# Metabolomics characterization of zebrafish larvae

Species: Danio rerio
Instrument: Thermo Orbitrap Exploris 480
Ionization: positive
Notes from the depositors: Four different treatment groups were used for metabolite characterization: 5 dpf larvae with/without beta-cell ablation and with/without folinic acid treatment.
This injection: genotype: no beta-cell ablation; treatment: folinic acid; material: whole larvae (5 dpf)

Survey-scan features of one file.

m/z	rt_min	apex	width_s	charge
97.731	4.01	1.5e5	9	-
468.343	4.01	1.4e5	9	-
145.097	4.01	1.4e5	4	-
316.065	4.01	1.2e5	14	-
99.055	4.01	1.2e5	2	-
206.067	4.01	1.2e5	35	-
74.060	4.01	8.3e4	8	-
252.073	4.02	6.2e5	33	-
580.361	4.02	2.3e5	7	1
311.110	4.02	1.3e5	19	-
875.541	4.02	1.1e5	16	-
244.081	4.03	3.5e5	13	-
233.149	4.03	1.2e5	14	-
440.314	4.05	2.3e5	8	1
736.528	4.06	2.0e5	22	-
92.062	4.08	8.7e4	9	-
420.405	4.09	3.0e5	28	-
874.536	4.09	1.7e5	15	-
92.948	4.09	1.2e5	7	-
512.371	4.10	5.6e5	8	1
852.599	4.10	4.9e5	14	-
786.507	4.13	2.7e5	26	-
726.507	4.13	1.4e5	25	1
89.396	4.13	1.0e5	9	-
822.560	4.13	8.1e4	27	-
196.064	4.14	4.2e5	12	-
826.595	4.14	2.4e5	24	-
784.549	4.14	2.2e5	34	1
281.107	4.14	1.5e5	20	-
753.526	4.15	3.6e5	25	-
403.378	4.15	3.0e5	23	1
475.326	4.15	1.3e5	16	-
243.134	4.15	1.2e5	23	-
421.408	4.15	1.1e5	20	-
92.062	4.15	9.9e4	7	-
858.505	4.15	9.6e4	31	-
197.096	4.15	8.2e4	27	-
632.473	4.15	7.8e4	56	-
455.350	4.18	1.2e5	36	-
93.059	4.18	1.0e5	8	-
752.522	4.19	8.2e5	23	-
704.212	4.19	2.3e5	26	-
194.097	4.19	1.6e5	24	-
407.118	4.19	1.3e5	29	-
340.103	4.19	1.1e5	45	-
97.843	4.19	9.7e4	8	-
470.370	4.23	1.8e5	33	1
93.059	4.23	1.5e5	4	-
787.511	4.23	1.3e5	31	-
92.062	4.23	9.7e4	5	-
341.110	4.23	8.3e4	25	-
702.214	4.27	3.9e5	29	1
878.480	4.27	2.2e5	18	1
97.843	4.27	1.3e5	11	-
97.729	4.27	1.2e5	27	-
89.507	4.31	9.9e4	12	-
118.061	4.35	8.1e4	16	-
566.499	4.36	1.3e5	30	-
705.213	4.36	1.0e5	25	1
92.286	4.36	9.1e4	16	-
97.731	4.37	5.8e5	30	-
866.570	4.37	4.7e5	29	1
258.060	4.37	4.0e5	24	-
92.948	4.37	3.3e5	28	-
97.618	4.37	2.4e5	28	-
736.490	4.37	9.7e4	28	-
690.512	4.37	9.4e4	28	-
675.544	4.39	6.1e5	30	1
763.547	4.40	4.4e5	26	-
236.058	4.40	1.8e5	3	-
296.070	4.40	1.1e5	3	-
93.059	4.41	1.6e5	18	-
191.184	4.41	9.3e4	25	-
97.843	4.42	1.1e5	5	-
824.523	4.42	9.0e4	35	-
92.286	4.42	8.9e4	5	-
677.551	4.42	8.0e4	23	-
236.094	4.43	5.0e5	26	-
319.085	4.43	3.5e5	30	-
334.055	4.43	2.4e5	28	-
236.098	4.43	2.1e5	24	-
278.108	4.43	1.9e5	28	-
195.071	4.43	1.6e5	12	-
296.127	4.43	1.5e5	27	-
193.060	4.43	1.1e5	22	-
190.072	4.43	9.3e4	22	-
207.075	4.43	8.2e4	22	-
277.105	4.44	1.5e5	20	-
328.089	4.44	9.0e4	22	-
101.071	4.45	1.9e5	3	-
99.055	4.45	1.5e5	4	-
74.025	4.45	1.1e5	13	-
531.170	4.46	5.4e5	18	1
180.088	4.46	4.0e5	23	-
261.127	4.46	4.0e5	49	-
613.173	4.46	3.2e5	27	-
878.458	4.46	2.3e5	31	-
89.507	4.46	1.9e5	12	-
262.130	4.46	1.4e5	26	-
86.505	4.46	1.1e5	13	-
